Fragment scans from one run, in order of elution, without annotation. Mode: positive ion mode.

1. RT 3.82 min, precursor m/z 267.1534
m/e & height \\
267.157 & 999 \\
93.068 & 140 \\
179.096 & 129 \\
251.142 & 109 \\
165.061 & 101 \\
201.168 & 97 \\
207.129 & 86 \\
197.043 & 78 \\
239.165 & 68 \\
149.086 & 66 \\
215.014 & 49 \\

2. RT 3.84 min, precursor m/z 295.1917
m/e & height \\
209.116 & 999 \\
107.051 & 420 \\
155.100 & 290 \\
99.088 & 273 \\
252.102 & 234 \\
223.087 & 218 \\
116.981 & 211 \\
125.089 & 211 \\
110.035 & 195 \\
119.066 & 195 \\
275.203 & 195 \\
293.112 & 192 \\
151.113 & 189 \\
238.219 & 189 \\
127.070 & 185 \\
157.099 & 182 \\
277.218 & 182 \\
125.056 & 179 \\

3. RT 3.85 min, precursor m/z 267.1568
m/e & height \\
249.137 & 999 \\
223.103 & 804 \\
250.141 & 568 \\
197.115 & 520 \\
149.137 & 471 \\
247.063 & 471 \\
95.080 & 455 \\
251.163 & 438 \\
151.149 & 422 \\
176.991 & 406 \\
235.113 & 398 \\
248.245 & 398 \\
222.059 & 382 \\
160.100 & 365 \\
233.148 & 365 \\
163.072 & 349 \\
209.152 & 317 \\
168.132 & 292 \\

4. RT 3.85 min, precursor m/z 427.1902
m/e & height \\
427.188 & 999 \\
425.207 & 343 \\
210.085 & 218 \\
411.192 & 178 \\
172.070 & 173 \\
323.076 & 170 \\
363.213 & 162 \\
186.150 & 159 \\
284.142 & 159 \\
233.152 & 157 \\
274.952 & 157 \\
197.067 & 154 \\
408.109 & 151 \\
317.085 & 146 \\
393.185 & 146 \\
393.231 & 146 \\
424.227 & 146 \\
263.153 & 144 \\

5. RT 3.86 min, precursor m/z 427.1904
m/e & height \\
427.192 & 999 \\
425.216 & 399 \\
183.101 & 198 \\
285.127 & 187 \\
425.175 & 167 \\
332.218 & 139 \\
209.072 & 130 \\
197.115 & 128 \\
205.099 & 121 \\
93.066 & 119 \\
425.105 & 114 \\
381.158 & 105 \\
337.345 & 98 \\
102.030 & 94 \\
407.167 & 93 \\
217.051 & 89 \\
227.150 & 89 \\
354.104 & 89 \\

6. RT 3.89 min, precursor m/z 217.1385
m/e & height \\
217.139 & 999 \\
215.022 & 265 \\
173.132 & 203 \\
195.044 & 144 \\
125.092 & 133 \\
171.139 & 121 \\
107.088 & 116 \\
215.087 & 102 \\
181.119 & 100 \\
105.036 & 91 \\
111.078 & 77 \\

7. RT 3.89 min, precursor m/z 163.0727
m/e & height \\
163.074 & 999 \\
105.023 & 107 \\
157.961 & 51 \\
94.075 & 18 \\

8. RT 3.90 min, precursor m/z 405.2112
m/e & height \\
387.202 & 999 \\
227.125 & 606 \\
143.068 & 562 \\
405.216 & 476 \\
245.134 & 444 \\
163.072 & 371 \\
388.206 & 335 \\
243.117 & 285 \\
195.101 & 242 \\
125.053 & 234 \\
341.183 & 234 \\
389.209 & 224 \\
243.143 & 216 \\
309.042 & 216 \\
307.144 & 209 \\
367.179 & 209 \\
245.110 & 202 \\
227.085 & 195 \\

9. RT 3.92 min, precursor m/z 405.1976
m/e & height \\
123.074 & 999 \\
280.786 & 870 \\
189.114 & 860 \\
151.074 & 838 \\
171.107 & 784 \\
388.182 & 784 \\
403.223 & 784 \\
375.056 & 763 \\
233.087 & 709 \\
199.062 & 698 \\
261.131 & 688 \\
199.093 & 677 \\
163.063 & 645 \\
365.125 & 645 \\
403.161 & 645 \\
385.201 & 602 \\
388.151 & 580 \\
333.196 & 569 \\

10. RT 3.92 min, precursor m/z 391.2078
m/e & height \\
373.223 & 999 \\
373.176 & 408 \\
245.137 & 280 \\
389.195 & 236 \\
231.125 & 213 \\
175.092 & 190 \\
374.227 & 188 \\
355.215 & 181 \\
125.096 & 161 \\
246.128 & 146 \\
351.099 & 123 \\
126.102 & 115 \\
275.105 & 115 \\
227.122 & 113 \\
131.068 & 110 \\
203.121 & 105 \\
97.102 & 103 \\
163.061 & 103 \\

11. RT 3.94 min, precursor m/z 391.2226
m/e & height \\
373.205 & 999 \\
189.111 & 433 \\
355.214 & 418 \\
374.228 & 388 \\
389.209 & 346 \\
227.130 & 295 \\
203.131 & 271 \\
231.112 & 268 \\
128.065 & 238 \\
142.056 & 223 \\
149.010 & 202 \\
217.123 & 202 \\
245.147 & 187 \\
361.199 & 187 \\
374.177 & 171 \\
348.973 & 169 \\
181.122 & 165 \\
189.090 & 165 \\

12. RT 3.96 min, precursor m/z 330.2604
m/e & height \\
149.056 & 999 \\
330.258 & 787 \\
295.221 & 467 \\
158.151 & 391 \\
159.152 & 147 \\
275.192 & 130 \\
209.118 & 128 \\
312.228 & 108 \\
130.098 & 105 \\
281.181 & 102 \\
149.027 & 98 \\
281.074 & 95 \\
295.193 & 95 \\
203.042 & 92 \\
149.093 & 84 \\
105.013 & 80 \\
140.147 & 80 \\
277.209 & 78 \\

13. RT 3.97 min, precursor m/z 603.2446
m/e & height \\
365.134 & 999 \\
366.139 & 251 \\
261.101 & 137 \\
262.109 & 134 \\
337.105 & 81 \\
172.064 & 73 \\
175.090 & 67 \\
419.169 & 67 \\
367.099 & 66 \\
155.071 & 65 \\
353.200 & 64 \\
573.180 & 64 \\
453.210 & 63 \\
225.064 & 62 \\
375.208 & 62 \\
95.047 & 61 \\
495.035 & 61 \\
567.413 & 59 \\

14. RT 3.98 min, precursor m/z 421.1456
m/e & height \\
421.140 & 999 \\
419.237 & 119 \\
419.214 & 82 \\
419.173 & 59 \\
165.104 & 28 \\
192.071 & 27 \\
253.132 & 25 \\
156.074 & 24 \\
220.171 & 24 \\
368.198 & 24 \\
198.992 & 22 \\
217.047 & 22 \\
229.162 & 22 \\
240.146 & 20 \\
265.115 & 20 \\
287.088 & 20 \\
313.138 & 20 \\
109.099 & 19 \\

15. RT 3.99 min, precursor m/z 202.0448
m/e & height \\
202.047 & 999 \\
167.138 & 174 \\
121.098 & 141 \\
125.093 & 138 \\
149.056 & 136 \\
199.986 & 113 \\
143.081 & 92 \\

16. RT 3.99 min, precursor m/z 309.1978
m/e & height \\
309.202 & 999 \\
293.178 & 369 \\
289.130 & 229 \\
291.125 & 212 \\
307.169 & 212 \\
94.074 & 195 \\
263.191 & 186 \\
291.168 & 183 \\
179.153 & 180 \\
95.060 & 169 \\
97.064 & 166 \\
217.147 & 155 \\
143.105 & 152 \\
163.108 & 152 \\
307.086 & 152 \\
307.196 & 149 \\
91.024 & 146 \\
167.087 & 146 \\

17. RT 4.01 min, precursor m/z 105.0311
m/e & height \\
105.031 & 999 \\
104.985 & 226 \\

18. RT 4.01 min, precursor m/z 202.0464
m/e & height \\
202.047 & 999 \\
155.106 & 177 \\
167.145 & 144 \\
105.031 & 139 \\
97.100 & 118 \\
167.111 & 92 \\

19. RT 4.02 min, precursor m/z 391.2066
m/e & height \\
391.207 & 999 \\
389.155 & 367 \\
291.191 & 179 \\
234.075 & 171 \\
177.101 & 154 \\
261.100 & 149 \\
233.122 & 134 \\
284.137 & 131 \\
133.063 & 129 \\
333.099 & 124 \\
199.131 & 114 \\
257.110 & 114 \\
325.094 & 114 \\
353.118 & 114 \\
163.054 & 109 \\
181.124 & 102 \\
357.238 & 102 \\
374.208 & 102 \\

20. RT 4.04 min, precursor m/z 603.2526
m/e & height \\
365.132 & 999 \\
261.105 & 281 \\
366.129 & 182 \\
262.110 & 66 \\
367.133 & 43 \\

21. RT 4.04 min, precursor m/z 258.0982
m/e & height \\
164.074 & 999 \\
163.074 & 890 \\
215.012 & 391 \\
105.033 & 376 \\
197.008 & 362 \\
160.983 & 345 \\
240.130 & 205 \\
123.114 & 166 \\
198.011 & 157 \\
239.177 & 154 \\
164.040 & 138 \\
134.044 & 121 \\
235.043 & 116 \\
161.990 & 113 \\
165.058 & 113 \\
201.137 & 113 \\
239.129 & 113 \\
145.111 & 111 \\

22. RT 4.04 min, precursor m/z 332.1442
m/e & height \\
149.059 & 999 \\
277.215 & 149 \\
150.068 & 130 \\
313.220 & 122 \\
188.127 & 90 \\
105.030 & 84 \\
150.087 & 80 \\
151.089 & 79 \\
167.064 & 77 \\
182.068 & 76 \\
254.053 & 69 \\
299.179 & 69 \\
175.099 & 67 \\
279.199 & 63 \\
210.051 & 61 \\
286.073 & 60 \\
149.022 & 59 \\
291.091 & 59 \\

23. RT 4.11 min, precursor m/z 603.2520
m/e & height \\
365.135 & 999 \\
261.106 & 404 \\
366.137 & 227 \\
262.117 & 56 \\
365.032 & 55 \\

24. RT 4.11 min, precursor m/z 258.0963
m/e & height \\
215.019 & 999 \\
163.068 & 767 \\
240.128 & 760 \\
105.031 & 723 \\
197.012 & 640 \\
118.092 & 425 \\
191.063 & 355 \\
216.035 & 349 \\
178.997 & 345 \\
164.077 & 342 \\
217.017 & 309 \\
165.072 & 302 \\
241.134 & 279 \\
164.055 & 266 \\
198.019 & 266 \\
239.158 & 256 \\
192.055 & 232 \\
239.127 & 229 \\

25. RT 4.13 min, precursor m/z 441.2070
m/e & height \\
441.202 & 999 \\
107.088 & 109 \\
233.056 & 105 \\
426.163 & 94 \\
111.078 & 93 \\
423.201 & 82 \\
439.254 & 80 \\
327.128 & 77 \\
183.031 & 76 \\
421.194 & 73 \\
202.036 & 69 \\
233.076 & 69 \\
232.164 & 67 \\
239.120 & 64 \\
262.093 & 62 \\
285.175 & 61 \\
403.229 & 59 \\
167.104 & 58 \\

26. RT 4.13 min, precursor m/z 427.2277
m/e & height \\
427.224 & 999 \\
265.147 & 193 \\
365.129 & 174 \\
267.114 & 161 \\
425.248 & 116 \\
167.038 & 108 \\
322.149 & 108 \\
259.130 & 106 \\
217.145 & 103 \\
173.102 & 95 \\
231.105 & 93 \\
367.190 & 88 \\
389.221 & 85 \\
410.228 & 85 \\
211.084 & 84 \\
262.123 & 84 \\
268.123 & 84 \\
103.050 & 82 \\

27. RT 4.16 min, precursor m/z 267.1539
m/e & height \\
267.155 & 999 \\
249.129 & 187 \\
265.251 & 159 \\
211.143 & 136 \\
141.089 & 125 \\
251.191 & 125 \\
161.134 & 110 \\
105.034 & 99 \\
233.196 & 97 \\
93.072 & 90 \\
231.159 & 62 \\

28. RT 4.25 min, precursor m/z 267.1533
m/e & height \\
267.154 & 999 \\
249.142 & 266 \\
251.124 & 179 \\
265.143 & 134 \\
215.022 & 115 \\
231.142 & 115 \\
249.183 & 111 \\
265.241 & 94 \\
197.012 & 85 \\
220.117 & 82 \\
221.162 & 64 \\

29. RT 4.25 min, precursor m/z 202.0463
m/e & height \\
202.049 & 999 \\
195.059 & 85 \\
105.032 & 74 \\
137.093 & 40 \\

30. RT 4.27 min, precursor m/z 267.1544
m/e & height \\
267.158 & 999 \\
96.050 & 149 \\
97.089 & 142 \\
249.156 & 138 \\
163.075 & 105 \\
125.089 & 103 \\
169.112 & 86 \\
249.116 & 86 \\
207.054 & 77 \\
167.124 & 70 \\
265.172 & 68 \\

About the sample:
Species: Homo sapiens
Mass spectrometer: maXis
Method: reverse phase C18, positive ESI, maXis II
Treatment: decomposition of donor body outdoors
Material: skin swab
Clinical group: deceased
Extract: 80% methanol
Project: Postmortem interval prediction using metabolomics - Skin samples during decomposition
